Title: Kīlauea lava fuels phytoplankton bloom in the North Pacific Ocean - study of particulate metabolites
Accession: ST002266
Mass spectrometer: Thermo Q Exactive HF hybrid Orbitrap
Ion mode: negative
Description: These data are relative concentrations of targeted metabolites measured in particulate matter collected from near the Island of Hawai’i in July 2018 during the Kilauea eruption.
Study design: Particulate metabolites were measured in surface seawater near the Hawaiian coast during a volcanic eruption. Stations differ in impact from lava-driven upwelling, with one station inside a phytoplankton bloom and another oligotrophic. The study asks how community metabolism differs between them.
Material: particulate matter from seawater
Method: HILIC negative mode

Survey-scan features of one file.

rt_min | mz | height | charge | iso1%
5.64 | 172.0068 | 2.1e5 | - | -
5.69 | 79.9562 | 1.2e5 | - | -
5.69 | 138.0188 | 8.4e4 | - | -
5.71 | 89.0233 | 1.4e5 | - | -
5.71 | 325.1847 | 9.1e4 | - | -
5.71 | 211.2817 | 7.3e4 | - | -
5.71 | 237.8716 | 6.2e4 | - | -
5.72 | 179.0869 | 3.0e5 | - | -
5.72 | 281.0363 | 1.8e5 | - | -
5.74 | 324.9870 | 8.5e4 | - | -
5.74 | 61.0367 | 7.8e4 | - | -
5.75 | 310.9026 | 1.3e5 | - | -
5.75 | 60.9744 | 9.9e4 | - | -
5.75 | 63.9996 | 9.0e4 | - | -
5.75 | 166.0175 | 5.6e4 | - | -
5.77 | 243.0623 | 3.3e5 | - | -
5.77 | 306.0584 | 2.4e5 | - | -
5.77 | 60.9669 | 1.6e5 | - | -
5.77 | 281.2488 | 9.4e4 | - | -
5.77 | 87.0076 | 5.3e4 | - | -
5.79 | 322.9890 | 9.7e4 | - | -
5.79 | 134.8937 | 8.0e4 | - | -
5.80 | 156.9433 | 1.0e5 | - | -
5.80 | 192.9110 | 7.4e4 | - | -
5.80 | 184.0070 | 7.2e4 | - | -
5.80 | 117.0911 | 6.0e4 | - | -
5.82 | 112.9845 | 7.2e4 | - | -
5.83 | 61.0359 | 1.4e5 | - | -
5.85 | 60.8695 | 3.4e5 | - | -
5.85 | 251.0787 | 3.1e5 | - | -
5.85 | 61.0169 | 1.4e5 | - | -
5.85 | 239.1130 | 5.5e4 | - | -
5.86 | 292.8919 | 1.5e5 | - | -
5.86 | 381.0069 | 1.1e5 | - | -
5.86 | 143.0705 | 4.8e4 | - | -
5.88 | 83.0239 | 3.0e5 | - | -
5.88 | 214.0802 | 2.7e5 | - | -
5.88 | 60.9766 | 8.7e4 | - | -
5.88 | 148.1123 | 6.6e4 | - | -
5.89 | 60.9831 | 3.3e5 | - | -
5.89 | 212.9375 | 1.1e5 | - | -
5.91 | 366.0358 | 1.1e5 | - | -
5.91 | 196.9033 | 5.0e4 | - | -
5.93 | 194.9396 | 1.0e5 | - | -
5.96 | 72.9919 | 1.1e5 | - | -
5.96 | 124.9905 | 1.0e5 | - | -
5.96 | 156.9958 | 6.4e4 | - | -
5.97 | 117.0183 | 5.1e4 | - | -
5.99 | 227.7480 | 1.3e5 | - | -
5.99 | 137.0267 | 7.9e4 | - | -
5.99 | 226.1085 | 7.6e4 | - | -
5.99 | 211.2817 | 7.2e4 | - | -
5.99 | 239.1132 | 6.7e4 | - | -
6.00 | 129.0912 | 1.1e5 | - | -
6.02 | 286.9125 | 1.3e5 | - | -
6.02 | 118.9258 | 4.8e4 | - | -
6.03 | 428.8375 | 8.7e4 | - | -
6.05 | 411.0904 | 1.3e5 | - | -
6.05 | 76.9902 | 8.9e4 | - | -
6.05 | 136.9360 | 5.2e4 | - | -
6.07 | 83.0239 | 3.2e5 | - | -
6.07 | 60.9670 | 1.4e5 | - | -
6.07 | 60.9738 | 1.2e5 | - | -
6.07 | 75.9934 | 6.9e4 | - | -
6.08 | 60.9666 | 1.8e5 | - | -
6.08 | 60.9794 | 1.2e5 | - | -
6.10 | 265.1484 | 1.2e5 | - | -
6.10 | 426.8390 | 9.8e4 | - | -
6.10 | 60.9750 | 9.6e4 | - | -
6.10 | 238.1088 | 9.4e4 | - | -
6.10 | 237.8716 | 6.3e4 | - | -
6.10 | 165.0188 | 6.2e4 | - | -
6.11 | 473.2833 | 1.2e5 | - | -
6.11 | 313.9316 | 6.5e4 | - | -
6.11 | 87.0076 | 5.8e4 | - | -
6.13 | 98.0237 | 7.1e4 | - | -
6.13 | 226.1084 | 5.7e4 | - | -
6.14 | 132.9834 | 1.1e5 | - | -
6.14 | 172.1212 | 5.7e4 | - | -
6.16 | 227.7443 | 1.3e5 | - | -
6.16 | 140.0708 | 6.4e4 | - | -
6.16 | 192.9109 | 6.3e4 | - | -
6.18 | 60.9785 | 1.2e5 | - | -
6.19 | 61.0100 | 1.2e5 | - | -
6.19 | 206.0464 | 9.0e4 | - | -
6.24 | 428.8371 | 8.1e4 | - | -
6.25 | 281.2490 | 7.8e4 | - | -
6.27 | 237.0404 | 1.3e5 | - | -
6.27 | 172.1213 | 7.2e4 | - | -
6.29 | 184.0069 | 9.4e4 | - | -
6.29 | 117.0548 | 6.0e4 | - | -
6.30 | 95.9831 | 1.8e5 | - | -
6.30 | 250.1451 | 8.5e4 | - | -
6.30 | 138.0187 | 6.9e4 | - | -
6.30 | 156.0659 | 6.7e4 | - | -
6.32 | 61.0170 | 2.2e5 | - | -
6.32 | 306.0692 | 1.4e5 | - | -
6.32 | 60.9672 | 1.1e5 | - | -
6.35 | 239.1402 | 3.2e5 | - | -
6.35 | 268.9465 | 2.3e5 | - | -
6.35 | 78.9657 | 1.5e5 | - | -
6.35 | 96.9838 | 1.4e5 | - | -
6.35 | 196.9037 | 6.0e4 | - | -
6.36 | 238.1280 | 2.2e5 | - | -
6.36 | 325.1848 | 7.1e4 | - | -
6.38 | 61.0106 | 9.2e4 | - | -
6.42 | 346.9239 | 1.3e5 | - | -
6.46 | 79.9562 | 3.3e5 | - | -
6.46 | 61.0170 | 1.3e5 | - | -
6.46 | 60.9739 | 1.1e5 | - | -
6.46 | 203.1036 | 5.9e4 | - | -
6.50 | 227.7479 | 1.0e5 | - | -
6.50 | 156.9958 | 7.2e4 | - | -
6.52 | 125.8992 | 1.2e5 | - | -
6.53 | 61.0270 | 2.0e5 | - | -
6.53 | 61.0093 | 1.1e5 | - | -
6.53 | 92.0243 | 8.3e4 | - | -
6.53 | 250.1452 | 8.0e4 | - | -
6.53 | 170.0818 | 5.2e4 | - | -
6.55 | 61.0014 | 2.5e5 | - | -
6.55 | 60.9670 | 1.1e5 | - | -
6.56 | 282.0293 | 8.5e4 | - | -
6.56 | 211.2816 | 6.6e4 | - | -
6.58 | 61.0095 | 1.2e5 | - | -
6.58 | 129.0911 | 1.0e5 | - | -
6.58 | 239.1131 | 6.7e4 | - | -
6.63 | 199.1699 | 1.0e5 | - | -
6.63 | 112.9982 | 7.9e4 | - | -
6.63 | 338.9101 | 6.6e4 | - | -
6.64 | 61.0041 | 9.3e4 | - | -
6.64 | 88.0029 | 6.0e4 | - | -
6.66 | 203.1033 | 6.3e4 | - | -
6.67 | 192.9111 | 7.1e4 | - | -
6.69 | 60.9741 | 1.1e5 | - | -
6.69 | 102.9876 | 5.9e4 | - | -
6.70 | 226.0832 | 1.5e5 | - | -
6.70 | 101.0233 | 1.1e5 | - | -
6.70 | 226.1086 | 9.7e4 | - | -
6.72 | 286.9126 | 9.0e4 | - | -
6.72 | 137.0266 | 8.6e4 | - | -
6.72 | 233.1547 | 7.1e4 | - | -
6.73 | 227.7450 | 1.2e5 | - | -
6.73 | 105.9349 | 8.0e4 | - | -
6.73 | 280.2649 | 7.5e4 | - | -
6.75 | 60.9475 | 2.1e5 | - | -
6.75 | 61.0359 | 1.7e5 | - | -
6.75 | 311.1692 | 8.8e4 | - | -
6.75 | 426.8391 | 6.1e4 | - | -
6.76 | 77.9685 | 1.7e5 | - | -
6.76 | 87.0076 | 8.6e4 | - | -
6.78 | 61.0170 | 1.4e5 | - | -
6.78 | 61.0099 | 8.3e4 | - | -
6.78 | 163.0607 | 6.1e4 | - | -
6.81 | 212.8727 | 6.0e4 | - | -
6.82 | 366.0356 | 8.2e4 | - | -
6.82 | 377.1426 | 7.0e4 | - | -
6.82 | 211.2815 | 6.2e4 | - | -
6.82 | 206.0465 | 4.9e4 | - | -
6.84 | 281.2490 | 7.4e4 | - | -
6.84 | 148.1122 | 6.8e4 | - | -
6.86 | 283.1305 | 1.7e5 | - | -
6.86 | 118.9259 | 5.3e4 | - | -
6.87 | 156.9959 | 1.2e5 | - | -
6.87 | 117.0911 | 6.5e4 | - | -
6.89 | 61.1146 | 3.1e5 | - | -
6.90 | 142.9921 | 8.8e4 | - | -
6.90 | 170.0817 | 7.6e4 | - | -
6.92 | 88.0029 | 6.8e4 | - | -
6.92 | 280.2650 | 5.8e4 | - | -
6.93 | 90.0266 | 6.1e4 | - | -
6.95 | 243.0182 | 1.3e5 | - | -
6.95 | 152.9703 | 6.0e4 | - | -
6.96 | 244.1305 | 6.9e4 | - | -
6.96 | 233.9243 | 6.4e4 | - | -
6.98 | 83.0239 | 2.9e5 | - | -
6.98 | 132.0558 | 1.3e5 | - | -
6.98 | 140.9647 | 1.0e5 | - | -
6.98 | 91.0290 | 1.0e5 | - | -
6.98 | 281.2489 | 8.1e4 | - | -
6.98 | 120.0558 | 7.8e4 | - | -
6.99 | 237.8714 | 1.1e5 | - | -
7.01 | 210.9316 | 1.3e5 | - | -
7.01 | 60.9669 | 1.3e5 | - | -
7.01 | 136.9359 | 8.2e4 | - | -
7.01 | 127.8965 | 6.8e4 | - | -
7.03 | 60.9744 | 1.1e5 | - | -
7.03 | 154.0866 | 1.1e5 | - | -
7.04 | 61.0020 | 1.8e5 | - | -
7.06 | 117.9277 | 2.6e5 | - | -
7.06 | 272.8838 | 1.8e5 | - | -
7.06 | 99.9247 | 1.6e5 | - | -
7.06 | 311.1692 | 9.5e4 | - | -
7.06 | 325.1850 | 7.1e4 | - | -
7.06 | 167.0535 | 5.5e4 | - | -
7.07 | 195.9055 | 2.0e5 | - | -
7.07 | 265.1484 | 1.1e5 | - | -
7.09 | 60.9788 | 7.8e4 | - | -
7.10 | 214.0802 | 2.8e5 | - | -
7.10 | 174.9541 | 1.7e5 | - | -
7.10 | 61.0169 | 1.6e5 | - | -
7.10 | 152.0016 | 1.4e5 | - | -
7.10 | 192.9110 | 7.9e4 | - | -
7.10 | 138.0188 | 7.6e4 | - | -
7.10 | 212.8727 | 5.7e4 | - | -
7.12 | 208.9343 | 3.1e5 | - | -
7.13 | 232.9248 | 3.2e5 | - | -
7.13 | 107.0352 | 2.7e5 | - | -
7.13 | 242.1037 | 6.8e4 | - | -
7.13 | 146.0240 | 5.6e4 | - | -
7.15 | 120.0445 | 6.1e4 | - | -
7.15 | 226.1085 | 5.4e4 | - | -
7.15 | 129.0912 | 5.3e4 | - | -
7.16 | 227.7426 | 8.8e4 | - | -
7.18 | 173.9569 | 2.9e5 | - | -
7.18 | 155.9462 | 2.0e5 | - | -
7.18 | 286.9125 | 7.7e4 | - | -
7.18 | 244.1304 | 5.7e4 | - | -
7.20 | 214.0813 | 2.2e5 | - | -
7.20 | 156.9433 | 1.5e5 | - | -
7.20 | 118.9259 | 6.1e4 | - | -
7.21 | 211.2817 | 6.0e4 | - | -
7.23 | 61.0043 | 1.5e5 | - | -
7.23 | 212.9375 | 1.2e5 | - | -
7.23 | 238.8700 | 1.1e5 | - | -
7.23 | 60.9669 | 1.0e5 | - | -
7.23 | 133.9843 | 5.4e4 | - | -
7.24 | 98.0236 | 5.9e4 | - | -
7.26 | 91.0290 | 8.9e4 | - | -
7.26 | 250.1453 | 7.4e4 | - | -
7.26 | 157.0505 | 7.0e4 | - | -
7.26 | 117.0183 | 6.4e4 | - | -
7.29 | 428.8372 | 9.1e4 | - | -
7.29 | 180.0521 | 7.9e4 | - | -
7.29 | 338.9101 | 7.8e4 | - | -
7.30 | 240.8709 | 1.4e5 | - | -
7.30 | 116.9490 | 8.2e4 | - | -
7.30 | 88.0029 | 5.4e4 | - | -
7.32 | 140.0708 | 9.1e4 | - | -
7.32 | 107.9332 | 7.5e4 | - | -
7.32 | 242.8731 | 5.9e4 | - | -
7.33 | 156.9958 | 6.6e4 | - | -
7.33 | 61.0367 | 6.4e4 | - | -
7.35 | 61.0359 | 1.4e5 | - | -
7.35 | 212.0176 | 5.3e4 | - | -
7.36 | 154.0866 | 9.4e4 | - | -
7.36 | 134.9809 | 6.9e4 | - | -
7.38 | 138.0188 | 8.8e4 | - | -
7.38 | 60.9738 | 8.8e4 | - | -
7.38 | 148.1124 | 4.3e4 | - | -
7.39 | 116.0707 | 2.9e5 | - | -
7.39 | 61.0094 | 8.6e4 | - | -
7.41 | 214.0816 | 1.7e5 | - | -
7.42 | 60.8695 | 3.2e5 | - | -
7.44 | 230.1146 | 9.0e4 | - | -
7.44 | 325.1847 | 7.8e4 | - | -
7.46 | 169.0976 | 3.4e5 | - | -
7.46 | 178.0716 | 1.7e5 | - | -
7.47 | 164.0346 | 1.6e5 | - | -
7.47 | 102.9876 | 1.2e5 | - | -
7.47 | 135.0290 | 8.4e4 | - | -
7.47 | 311.1692 | 5.3e4 | - | -
7.49 | 159.0768 | 2.7e5 | - | -
7.50 | 60.9670 | 1.3e5 | - | -
7.50 | 137.0267 | 6.5e4 | - | -
7.52 | 131.0835 | 2.5e5 | - | -
7.52 | 302.0009 | 2.3e5 | - | -
7.52 | 234.8722 | 1.0e5 | - | -
7.52 | 119.0340 | 9.7e4 | - | -
7.52 | 154.0866 | 9.0e4 | - | -
7.52 | 127.8963 | 7.1e4 | - | -
7.56 | 127.9965 | 1.1e5 | - | -
7.58 | 227.7416 | 1.1e5 | - | -
7.58 | 148.1124 | 6.5e4 | - | -
7.60 | 107.0352 | 3.3e5 | - | -
7.60 | 108.9865 | 3.2e5 | - | -
7.60 | 129.0014 | 2.6e5 | - | -
7.60 | 300.9638 | 2.0e5 | - | -
7.60 | 378.9413 | 9.9e4 | - | -
7.60 | 117.0911 | 8.1e4 | - | -
7.60 | 105.0447 | 7.6e4 | - | -
7.61 | 106.9798 | 9.6e4 | - | -
7.61 | 63.9995 | 7.6e4 | - | -
7.63 | 61.0095 | 1.1e5 | - | -
7.63 | 121.0510 | 7.1e4 | - | -
7.63 | 298.9571 | 6.4e4 | - | -
7.63 | 118.0402 | 5.4e4 | - | -
7.64 | 168.0146 | 1.4e5 | - | -
7.64 | 61.0039 | 1.4e5 | - | -
7.66 | 60.9567 | 2.0e5 | - | -
7.66 | 61.0359 | 1.7e5 | - | -
7.66 | 227.7458 | 1.3e5 | - | -
7.67 | 161.0449 | 1.9e5 | - | -
7.69 | 109.0397 | 2.3e5 | - | -
7.69 | 151.0618 | 1.4e5 | - | -
7.69 | 82.0287 | 1.2e5 | - | -
7.69 | 134.9810 | 1.1e5 | - | -
7.70 | 72.9919 | 1.2e5 | - | -
7.70 | 124.9816 | 1.0e5 | - | -
7.70 | 311.1698 | 6.4e4 | - | -
7.70 | 212.8342 | 6.1e4 | - | -
7.72 | 165.0187 | 5.0e4 | - | -
7.73 | 112.9982 | 1.1e5 | - | -
7.73 | 127.8965 | 8.4e4 | - | -
7.75 | 268.0715 | 1.9e5 | - | -
7.75 | 60.9665 | 1.3e5 | - | -
7.77 | 61.0270 | 2.0e5 | - | -
7.77 | 227.7442 | 1.2e5 | - | -
7.77 | 210.9316 | 8.6e4 | - | -
7.78 | 227.2015 | 8.6e4 | - | -
7.78 | 235.1214 | 5.8e4 | - | -
7.80 | 338.9100 | 1.1e5 | - | -
7.80 | 132.0557 | 6.8e4 | - | -
7.81 | 60.9746 | 1.2e5 | - | -
7.83 | 139.0157 | 1.9e5 | - | -
7.83 | 135.0303 | 1.8e5 | - | -
7.84 | 214.0805 | 3.2e5 | - | -
7.84 | 473.2837 | 5.3e4 | - | -
7.86 | 61.0021 | 2.6e5 | - | -
7.86 | 214.0800 | 2.6e5 | - | -
7.86 | 237.8716 | 7.9e4 | - | -
7.86 | 155.9996 | 7.7e4 | - | -
7.86 | 101.0232 | 7.7e4 | - | -
7.86 | 112.9982 | 6.6e4 | - | -
7.89 | 206.1631 | 7.0e4 | - | -
7.89 | 156.9957 | 6.0e4 | - | -
7.91 | 61.0096 | 1.3e5 | - | -
7.91 | 212.8344 | 7.1e4 | - | -
7.91 | 135.9605 | 4.8e4 | - | -
7.92 | 137.9397 | 9.8e4 | - | -
7.94 | 156.9433 | 1.1e5 | - | -
7.94 | 135.0350 | 5.9e4 | - | -
7.94 | 107.9331 | 5.6e4 | - | -
7.97 | 426.8392 | 8.5e4 | - | -
7.97 | 211.2816 | 7.9e4 | - | -
7.97 | 87.0076 | 7.5e4 | - | -
7.97 | 129.0911 | 7.3e4 | - | -
7.97 | 127.8964 | 7.3e4 | - | -
7.97 | 88.0030 | 6.6e4 | - | -
7.97 | 212.8729 | 5.9e4 | - | -
7.98 | 61.0269 | 1.6e5 | - | -
8.00 | 157.0117 | 6.9e4 | - | -
8.00 | 117.0183 | 6.3e4 | - | -
8.00 | 148.1123 | 6.3e4 | - | -
8.01 | 192.9808 | 1.3e5 | - | -
8.01 | 203.0825 | 1.1e5 | - | -
8.01 | 272.8837 | 1.0e5 | - | -
8.01 | 98.0236 | 7.4e4 | - | -
8.03 | 172.9920 | 5.0e4 | - | -
8.04 | 116.9490 | 1.1e5 | - | -
8.04 | 233.1546 | 7.0e4 | - | -
8.06 | 61.0171 | 1.3e5 | - | -
8.06 | 60.9670 | 1.1e5 | - | -
8.09 | 156.9958 | 7.9e4 | - | -
8.09 | 214.8323 | 7.6e4 | - | -
8.11 | 129.0377 | 2.4e5 | - | -
8.12 | 61.0092 | 1.2e5 | - | -
8.12 | 239.1133 | 5.0e4 | - | -
8.14 | 302.0009 | 1.8e5 | - | -
8.14 | 228.0701 | 1.1e5 | - | -
8.14 | 227.7413 | 1.1e5 | - | -
8.14 | 168.0147 | 8.3e4 | - | -
8.14 | 165.0187 | 7.0e4 | - | -
8.15 | 84.0079 | 8.6e4 | - | -
8.15 | 211.2818 | 7.3e4 | - | -
8.15 | 227.2014 | 4.9e4 | - | -
8.17 | 140.9647 | 8.9e4 | - | -
8.17 | 250.1452 | 8.6e4 | - | -
8.18 | 180.0522 | 2.3e5 | - | -
8.18 | 102.0550 | 1.6e5 | - | -
8.18 | 146.0451 | 9.8e4 | - | -
8.18 | 117.0911 | 6.1e4 | - | -
8.20 | 242.0786 | 2.2e5 | - | -
8.20 | 152.9704 | 7.5e4 | - | -
8.21 | 325.1849 | 7.7e4 | - | -
8.21 | 159.0658 | 4.7e4 | - | -
8.23 | 61.0360 | 1.4e5 | - | -
8.23 | 190.9745 | 1.3e5 | - | -
8.23 | 60.9785 | 1.1e5 | - | -
8.23 | 243.0182 | 1.1e5 | - | -
8.23 | 210.9316 | 9.7e4 | - | -
8.24 | 234.8722 | 8.3e4 | - | -
8.24 | 311.1693 | 7.8e4 | - | -
8.24 | 115.0390 | 7.6e4 | - | -
8.27 | 116.9335 | 2.6e5 | - | -
8.27 | 61.0022 | 2.5e5 | - | -
8.27 | 61.0270 | 2.0e5 | - | -
8.30 | 95.9750 | 9.8e4 | - | -
8.30 | 159.0142 | 5.8e4 | - | -
8.32 | 237.8714 | 9.2e4 | - | -
8.32 | 61.0048 | 8.4e4 | - | -
8.32 | 172.9763 | 6.8e4 | - | -
8.32 | 212.8345 | 6.2e4 | - | -
8.33 | 60.8694 | 3.3e5 | - | -
8.33 | 127.8963 | 1.1e5 | - | -
8.33 | 265.1483 | 7.7e4 | - | -
8.33 | 135.0290 | 5.3e4 | - | -
8.35 | 129.0548 | 7.0e4 | - | -
8.35 | 156.9958 | 6.7e4 | - | -
8.35 | 473.2832 | 6.5e4 | - | -
8.37 | 190.0215 | 2.0e5 | - | -
